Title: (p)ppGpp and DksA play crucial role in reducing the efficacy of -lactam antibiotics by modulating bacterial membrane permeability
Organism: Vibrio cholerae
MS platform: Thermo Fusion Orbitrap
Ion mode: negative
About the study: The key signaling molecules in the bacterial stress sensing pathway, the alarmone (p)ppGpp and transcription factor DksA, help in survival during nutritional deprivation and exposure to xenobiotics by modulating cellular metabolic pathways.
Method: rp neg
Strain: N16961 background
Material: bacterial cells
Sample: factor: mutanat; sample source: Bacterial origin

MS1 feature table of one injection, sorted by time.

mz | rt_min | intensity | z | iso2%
214.926 | 0.11 | 4.6e3 | - | -
73.029 | 0.14 | 3.0e3 | - | -
420.251 | 0.17 | 3.9e3 | - | -
111.009 | 0.17 | 3.9e3 | - | -
91.014 | 0.20 | 1.7e4 | - | -
388.874 | 0.20 | 1.1e4 | - | -
557.812 | 0.20 | 5.6e3 | - | -
196.944 | 0.20 | 5.3e3 | - | -
462.878 | 0.20 | 4.4e3 | - | -
464.802 | 0.20 | 4.2e3 | - | -
423.837 | 0.20 | 2.6e3 | - | -
100.004 | 0.23 | 6.3e3 | - | -
608.809 | 0.23 | 4.9e3 | - | -
141.056 | 0.23 | 4.0e3 | - | -
220.147 | 0.26 | 8.9e3 | - | -
360.881 | 0.26 | 4.1e3 | - | -
288.915 | 0.26 | 2.8e3 | - | -
229.937 | 0.29 | 1.6e4 | - | -
91.235 | 0.29 | 7.7e3 | - | -
90.773 | 0.29 | 6.8e3 | - | -
312.860 | 0.29 | 5.3e3 | - | -
456.861 | 0.29 | 4.7e3 | - | -
364.874 | 0.29 | 4.0e3 | - | -
439.837 | 0.29 | 3.4e3 | - | -
136.862 | 0.32 | 1.1e4 | - | -
161.885 | 0.32 | 9.8e3 | - | -
234.762 | 0.32 | 6.1e3 | - | -
476.830 | 0.32 | 4.1e3 | - | -
493.820 | 0.32 | 3.9e3 | - | -
337.917 | 0.32 | 3.9e3 | - | -
519.779 | 0.32 | 3.1e3 | - | -
232.764 | 0.35 | 9.3e3 | - | -
230.766 | 0.35 | 7.2e3 | - | -
263.866 | 0.35 | 5.8e3 | - | -
455.787 | 0.35 | 4.0e3 | - | -
330.826 | 0.35 | 3.6e3 | - | -
453.821 | 0.35 | 3.4e3 | - | -
196.944 | 0.38 | 7.5e3 | - | -
76.012 | 0.38 | 6.1e3 | - | -
322.887 | 0.38 | 6.0e3 | - | -
392.834 | 0.38 | 5.2e3 | - | -
163.882 | 0.38 | 5.1e3 | - | -
193.035 | 0.38 | 4.7e3 | - | -
412.852 | 0.38 | 4.0e3 | - | -
175.942 | 0.38 | 3.6e3 | - | -
294.831 | 0.38 | 3.3e3 | - | -
143.108 | 0.38 | 3.0e3 | - | -
90.993 | 0.41 | 1.3e4 | - | -
196.922 | 0.41 | 7.8e3 | - | -
323.873 | 0.41 | 7.2e3 | - | -
184.915 | 0.41 | 6.9e3 | - | -
138.860 | 0.41 | 6.6e3 | - | -
387.834 | 0.41 | 5.6e3 | - | -
175.959 | 0.41 | 5.4e3 | - | -
90.995 | 0.44 | 1.0e4 | - | -
163.913 | 0.44 | 7.8e3 | - | -
366.870 | 0.44 | 6.0e3 | - | -
274.859 | 0.44 | 5.2e3 | - | -
235.961 | 0.44 | 4.1e3 | - | -
326.909 | 0.44 | 3.8e3 | - | -
328.831 | 0.44 | 3.3e3 | - | -
195.968 | 0.47 | 1.5e4 | - | -
211.914 | 0.47 | 1.1e4 | - | -
136.894 | 0.47 | 8.8e3 | - | -
263.956 | 0.47 | 6.4e3 | - | -
277.907 | 0.47 | 5.5e3 | - | -
324.943 | 0.47 | 5.5e3 | - | -
300.919 | 0.47 | 5.2e3 | - | -
185.947 | 0.47 | 3.9e3 | - | -
193.927 | 0.47 | 3.7e3 | - | -
165.909 | 0.47 | 3.5e3 | - | -
250.921 | 0.47 | 3.4e3 | - | -
173.118 | 0.47 | 3.1e3 | - | -
160.844 | 0.47 | 2.8e3 | - | -
224.921 | 0.49 | 2.1e4 | - | -
320.864 | 0.49 | 1.3e4 | - | -
257.857 | 0.49 | 1.2e4 | - | -
391.888 | 0.49 | 6.1e3 | - | -
180.982 | 0.49 | 5.0e3 | - | -
246.864 | 0.49 | 5.0e3 | - | -
182.955 | 0.49 | 4.9e3 | - | -
333.896 | 0.49 | 4.2e3 | - | -
257.955 | 0.49 | 4.1e3 | - | -
273.946 | 0.49 | 4.1e3 | - | -
392.869 | 0.49 | 3.4e3 | - | -
118.927 | 0.52 | 2.3e4 | - | -
191.946 | 0.52 | 2.0e4 | - | -
99.926 | 0.52 | 1.8e4 | - | -
216.880 | 0.52 | 1.7e4 | - | -
228.905 | 0.52 | 1.7e4 | - | -
290.854 | 0.52 | 9.7e3 | - | -
213.883 | 0.52 | 8.4e3 | - | -
152.925 | 0.52 | 7.4e3 | - | -
326.847 | 0.52 | 6.8e3 | - | -
247.892 | 0.52 | 6.2e3 | - | -
237.908 | 0.52 | 5.5e3 | - | -
324.882 | 0.52 | 5.4e3 | - | -
291.884 | 0.52 | 4.9e3 | - | -
286.908 | 0.52 | 4.6e3 | - | -
269.907 | 0.52 | 4.4e3 | - | -
250.145 | 0.52 | 2.8e3 | - | -
218.854 | 0.55 | 8.2e3 | - | -
340.860 | 0.55 | 7.5e3 | - | -
302.899 | 0.55 | 6.3e3 | - | -
289.886 | 0.55 | 5.5e3 | - | -
342.855 | 0.55 | 5.2e3 | - | -
199.098 | 0.55 | 4.8e3 | - | -
283.913 | 0.55 | 4.6e3 | - | -
307.896 | 0.55 | 3.6e3 | - | -
158.046 | 0.55 | 3.3e3 | - | -
262.912 | 0.58 | 1.9e4 | - | -
443.831 | 0.58 | 1.1e4 | - | -
342.948 | 0.58 | 8.3e3 | - | -
190.888 | 0.58 | 5.3e3 | - | -
421.884 | 0.58 | 4.9e3 | - | -
375.878 | 0.61 | 2.1e4 | - | -
330.899 | 0.61 | 1.9e4 | - | -
275.919 | 0.61 | 1.8e4 | - | -
443.866 | 0.61 | 1.8e4 | - | -
310.931 | 0.61 | 1.7e4 | - | -
164.957 | 0.61 | 1.7e4 | - | -
398.887 | 0.61 | 1.6e4 | - | -
416.847 | 0.61 | 1.6e4 | - | -
464.879 | 0.61 | 1.6e4 | - | -
297.901 | 0.61 | 1.4e4 | - | -
411.881 | 0.61 | 1.4e4 | - | -
378.919 | 0.61 | 1.3e4 | - | -
164.947 | 0.61 | 1.2e4 | - | -
201.906 | 0.61 | 1.2e4 | - | -
488.829 | 0.61 | 1.2e4 | - | -
157.012 | 0.61 | 1.2e4 | - | -
388.891 | 0.61 | 1.1e4 | - | -
325.907 | 0.61 | 1.1e4 | - | -
343.906 | 0.61 | 1.0e4 | - | -
361.872 | 0.61 | 6.5e3 | - | -
363.893 | 0.61 | 6.3e3 | - | -
484.834 | 0.61 | 6.1e3 | - | -
325.901 | 0.61 | 5.3e3 | - | -
247.924 | 0.61 | 3.9e3 | - | -
445.831 | 0.64 | 9.6e3 | - | -
124.040 | 0.64 | 4.4e3 | - | -
318.875 | 0.64 | 4.3e3 | - | -
113.926 | 0.64 | 3.4e3 | - | -
156.895 | 0.67 | 1.2e4 | - | -
78.959 | 0.67 | 1.0e4 | - | -
138.890 | 0.67 | 9.7e3 | - | -
213.872 | 0.67 | 7.8e3 | - | -
184.895 | 0.67 | 7.0e3 | - | -
199.899 | 0.70 | 2.4e4 | - | -
124.894 | 0.70 | 2.3e4 | - | -
136.894 | 0.70 | 2.3e4 | - | -
172.868 | 0.70 | 2.2e4 | - | -
153.868 | 0.70 | 2.2e4 | - | -
134.895 | 0.70 | 2.0e4 | - | -
171.006 | 0.70 | 1.9e4 | - | -
155.866 | 0.70 | 1.8e4 | - | -
137.899 | 0.70 | 1.8e4 | - | -
189.871 | 0.70 | 1.7e4 | - | -
182.900 | 0.70 | 1.7e4 | - | -
157.863 | 0.70 | 1.6e4 | - | -
174.887 | 0.70 | 1.5e4 | - | -
177.913 | 0.70 | 1.5e4 | - | -
126.881 | 0.70 | 1.4e4 | - | -
223.900 | 0.70 | 1.3e4 | - | -
159.860 | 0.70 | 1.1e4 | - | -
126.890 | 0.70 | 1.1e4 | - | -
148.950 | 0.70 | 1.1e4 | - | -
289.891 | 0.70 | 1.1e4 | - | -
166.924 | 0.70 | 1.0e4 | - | -
251.822 | 0.70 | 8.3e3 | - | -
338.831 | 0.70 | 8.2e3 | - | -
153.912 | 0.70 | 5.6e3 | - | -
91.235 | 0.70 | 4.8e3 | - | -
184.897 | 0.70 | 3.9e3 | - | -
143.884 | 0.70 | 3.5e3 | - | -
219.863 | 0.73 | 1.7e4 | - | -
231.871 | 0.73 | 1.6e4 | - | -
258.819 | 0.73 | 1.1e4 | - | -
342.825 | 0.73 | 1.0e4 | - | -
299.828 | 0.73 | 8.5e3 | - | -
169.834 | 0.73 | 8.1e3 | - | -
223.902 | 0.73 | 8.1e3 | - | -
241.892 | 0.73 | 6.7e3 | - | -
250.888 | 0.73 | 6.6e3 | - | -
129.867 | 0.73 | 6.1e3 | - | -
138.891 | 0.73 | 5.4e3 | - | -
123.878 | 0.73 | 4.5e3 | - | -
232.859 | 0.76 | 1.9e4 | - | -
213.873 | 0.76 | 9.3e3 | - | -
172.958 | 0.76 | 5.3e3 | - | -
617.225 | 0.76 | 3.3e3 | - | -
216.880 | 0.79 | 2.2e4 | - | -
216.877 | 0.79 | 1.9e4 | - | -
163.897 | 0.79 | 1.5e4 | - | -
90.996 | 0.79 | 9.4e3 | - | -
282.841 | 0.79 | 7.7e3 | - | -
186.898 | 0.79 | 7.5e3 | - | -
329.838 | 0.79 | 6.7e3 | - | -
320.886 | 0.79 | 6.7e3 | - | -
340.854 | 0.79 | 4.1e3 | - | -
115.015 | 0.79 | 4.0e3 | - | -
193.927 | 0.79 | 3.2e3 | - | -
244.897 | 0.79 | 3.0e3 | - | -
136.863 | 0.82 | 1.7e4 | - | -
277.877 | 0.82 | 1.1e4 | - | -
218.876 | 0.82 | 7.5e3 | - | -
218.854 | 0.82 | 5.7e3 | - | -
160.893 | 0.82 | 5.4e3 | - | -
284.838 | 0.82 | 5.4e3 | - | -
138.860 | 0.82 | 4.4e3 | - | -
228.905 | 0.85 | 1.8e4 | - | -
387.115 | 0.85 | 1.8e4 | - | -
91.014 | 0.85 | 1.7e4 | - | -
90.993 | 0.85 | 1.7e4 | - | -
143.935 | 0.85 | 1.7e4 | - | -
247.893 | 0.85 | 7.8e3 | - | -
278.853 | 0.85 | 7.0e3 | - | -
118.933 | 0.85 | 6.8e3 | - | -
114.019 | 0.85 | 5.8e3 | - | -
311.834 | 0.85 | 5.6e3 | - | -
218.878 | 0.85 | 5.6e3 | - | -
306.859 | 0.85 | 5.6e3 | - | -
106.944 | 0.85 | 5.4e3 | - | -
165.894 | 0.85 | 5.3e3 | - | -
340.860 | 0.85 | 5.2e3 | - | -
394.834 | 0.85 | 3.9e3 | - | -
349.867 | 0.85 | 3.5e3 | - | -
174.926 | 0.85 | 2.9e3 | - | -
261.851 | 0.88 | 2.3e4 | 1 | -
129.936 | 0.88 | 2.1e4 | - | -
182.919 | 0.88 | 1.7e4 | - | -
323.900 | 0.88 | 1.6e4 | - | -
132.923 | 0.88 | 1.4e4 | - | -
240.903 | 0.88 | 1.3e4 | - | -
311.852 | 0.88 | 1.2e4 | - | -
234.856 | 0.88 | 9.6e3 | - | -
116.921 | 0.88 | 9.0e3 | - | -
326.847 | 0.88 | 7.7e3 | - | -
391.888 | 0.88 | 7.2e3 | - | -
500.785 | 0.88 | 5.6e3 | - | -
324.846 | 0.88 | 5.4e3 | - | -
212.885 | 0.88 | 4.9e3 | - | -
246.895 | 0.88 | 3.6e3 | - | -
398.842 | 0.88 | 3.1e3 | - | -
236.927 | 0.91 | 1.7e4 | - | -
246.865 | 0.91 | 8.1e3 | - | -
196.944 | 0.91 | 7.3e3 | - | -
277.907 | 0.91 | 6.4e3 | - | -
327.877 | 0.91 | 5.2e3 | - | -
178.949 | 0.91 | 4.9e3 | - | -
155.010 | 0.91 | 4.5e3 | - | -
101.934 | 0.91 | 4.4e3 | - | -
509.796 | 0.91 | 4.4e3 | - | -
249.892 | 0.91 | 4.3e3 | - | -
104.928 | 0.91 | 4.2e3 | - | -
484.834 | 0.91 | 4.1e3 | - | -
243.956 | 0.91 | 3.3e3 | - | -
154.924 | 0.91 | 2.9e3 | - | -
141.019 | 0.91 | 2.6e3 | - | -
195.968 | 0.94 | 1.4e4 | - | -
199.887 | 0.94 | 7.4e3 | - | -
455.822 | 0.94 | 5.2e3 | - | -
180.982 | 0.94 | 3.8e3 | - | -
159.947 | 0.94 | 3.2e3 | - | -
133.014 | 0.97 | 1.4e4 | - | -
130.944 | 0.97 | 1.1e4 | - | -
304.870 | 0.97 | 5.4e3 | - | -
443.831 | 0.97 | 5.3e3 | - | -
257.955 | 0.97 | 5.0e3 | - | -
220.873 | 0.97 | 4.8e3 | - | -
305.861 | 0.97 | 4.7e3 | - | -
246.965 | 0.97 | 4.1e3 | - | -
420.824 | 0.97 | 3.7e3 | - | -
198.936 | 1.00 | 2.2e4 | - | -
91.014 | 1.00 | 1.5e4 | - | -
224.909 | 1.00 | 1.3e4 | - | -
295.905 | 1.00 | 1.2e4 | - | -
323.029 | 1.00 | 1.1e4 | - | -
377.844 | 1.00 | 1.1e4 | - | -
511.792 | 1.00 | 7.2e3 | - | -
259.878 | 1.00 | 6.4e3 | - | -
322.887 | 1.00 | 6.3e3 | - | -
558.065 | 1.00 | 6.2e3 | - | -
257.919 | 1.00 | 5.3e3 | - | -
121.904 | 1.00 | 4.5e3 | - | -
193.932 | 1.00 | 4.3e3 | - | -
241.912 | 1.00 | 4.2e3 | - | -
211.914 | 1.03 | 9.1e3 | - | -
117.936 | 1.03 | 7.6e3 | - | -
283.913 | 1.03 | 6.4e3 | - | -
197.852 | 1.03 | 6.3e3 | - | -
410.813 | 1.03 | 6.2e3 | - | -
357.873 | 1.03 | 6.0e3 | - | -
595.664 | 1.03 | 4.9e3 | - | -
105.936 | 1.03 | 3.3e3 | - | -
523.774 | 1.03 | 3.0e3 | - | -
164.895 | 1.03 | 2.9e3 | - | -
297.901 | 1.06 | 6.7e3 | - | -
292.870 | 1.06 | 5.6e3 | - | -
247.885 | 1.06 | 4.4e3 | - | -
246.887 | 1.06 | 3.3e3 | - | -
350.858 | 1.08 | 9.7e3 | - | -
359.871 | 1.08 | 5.2e3 | - | -
199.890 | 1.08 | 4.7e3 | - | -
104.929 | 1.08 | 4.6e3 | - | -
218.970 | 1.08 | 4.3e3 | - | -
170.944 | 1.08 | 3.2e3 | - | -
252.997 | 1.08 | 3.0e3 | - | -
345.894 | 1.11 | 5.4e3 | - | -
365.889 | 1.11 | 5.2e3 | - | -
221.875 | 1.11 | 5.2e3 | - | -
395.865 | 1.11 | 4.8e3 | - | -
161.885 | 1.11 | 4.7e3 | - | -
273.884 | 1.11 | 4.6e3 | - | -
247.924 | 1.11 | 4.4e3 | - | -
180.919 | 1.11 | 3.4e3 | - | -
157.012 | 1.14 | 1.1e4 | - | -
244.885 | 1.14 | 8.8e3 | - | -
229.901 | 1.14 | 5.6e3 | - | -
287.906 | 1.14 | 4.0e3 | - | -
455.821 | 1.14 | 3.9e3 | - | -
217.850 | 1.14 | 3.9e3 | - | -
379.821 | 1.14 | 3.8e3 | - | -
211.908 | 1.14 | 3.6e3 | - | -
346.864 | 1.14 | 3.4e3 | - | -
390.874 | 1.14 | 3.2e3 | - | -
129.867 | 1.14 | 2.9e3 | - | -
678.096 | 1.17 | 1.3e4 | - | -
289.886 | 1.17 | 1.0e4 | - | -
159.887 | 1.17 | 8.6e3 | - | -
369.844 | 1.17 | 6.8e3 | - | -
233.947 | 1.17 | 6.0e3 | - | -
177.957 | 1.17 | 5.8e3 | - | -
246.965 | 1.17 | 4.3e3 | - | -
346.802 | 1.17 | 4.0e3 | - | -
196.926 | 1.17 | 3.8e3 | - | -
142.975 | 1.17 | 3.8e3 | - | -
84.009 | 1.20 | 2.0e4 | - | -
488.829 | 1.20 | 1.0e4 | - | -
184.916 | 1.20 | 9.6e3 | - | -
145.923 | 1.20 | 5.1e3 | - | -
124.040 | 1.20 | 4.4e3 | - | -
206.922 | 1.20 | 3.8e3 | - | -
398.887 | 1.20 | 3.5e3 | - | -
420.251 | 1.20 | 3.5e3 | - | -
184.896 | 1.20 | 2.9e3 | - | -
256.893 | 1.23 | 1.6e4 | - | -
424.818 | 1.23 | 1.4e4 | - | -
302.899 | 1.23 | 1.0e4 | - | -
194.856 | 1.23 | 7.1e3 | - | -
437.831 | 1.23 | 5.9e3 | - | -
340.890 | 1.23 | 4.3e3 | - | -
171.103 | 1.23 | 4.1e3 | - | -
313.938 | 1.23 | 3.4e3 | - | -
240.906 | 1.23 | 3.1e3 | - | -
387.875 | 1.23 | 3.0e3 | - | -
365.884 | 1.26 | 9.6e3 | - | -
241.911 | 1.26 | 4.8e3 | - | -
365.849 | 1.26 | 4.7e3 | - | -
161.926 | 1.26 | 3.8e3 | - | -
297.862 | 1.26 | 3.7e3 | - | -
314.852 | 1.26 | 3.3e3 | - | -
167.925 | 1.26 | 3.2e3 | - | -
205.936 | 1.29 | 2.3e4 | - | -
136.863 | 1.29 | 1.5e4 | - | -
275.919 | 1.29 | 1.4e4 | - | -
196.922 | 1.29 | 6.3e3 | - | -
203.844 | 1.29 | 5.6e3 | - | -
213.883 | 1.29 | 5.2e3 | - | -
373.821 | 1.29 | 3.3e3 | - | -
248.887 | 1.29 | 3.2e3 | - | -
153.912 | 1.29 | 3.1e3 | - | -
307.891 | 1.32 | 2.1e4 | - | -
325.901 | 1.32 | 9.7e3 | - | -
296.948 | 1.32 | 4.7e3 | - | -
91.235 | 1.32 | 4.6e3 | - | -
484.834 | 1.32 | 3.4e3 | - | -
258.819 | 1.32 | 3.3e3 | - | -
164.895 | 1.32 | 3.3e3 | - | -
196.853 | 1.32 | 3.0e3 | - | -
241.883 | 1.35 | 1.0e4 | - | -
267.911 | 1.35 | 5.3e3 | - | -
456.879 | 1.35 | 4.4e3 | - | -
158.893 | 1.35 | 2.9e3 | - | -
356.831 | 1.38 | 1.6e4 | - | -
237.930 | 1.38 | 1.4e4 | - | -
90.996 | 1.38 | 9.7e3 | - | -
291.884 | 1.38 | 6.6e3 | - | -
274.859 | 1.38 | 5.2e3 | - | -
392.846 | 1.38 | 4.9e3 | - | -
257.919 | 1.38 | 4.8e3 | - | -
303.896 | 1.38 | 4.4e3 | - | -
353.896 | 1.41 | 2.2e4 | - | -
209.935 | 1.41 | 7.9e3 | - | -
191.932 | 1.41 | 5.8e3 | - | -
560.793 | 1.41 | 4.3e3 | - | -
256.822 | 1.41 | 4.1e3 | - | -
433.872 | 1.41 | 3.4e3 | - | -
176.961 | 1.41 | 3.3e3 | - | -
170.942 | 1.41 | 3.2e3 | - | -
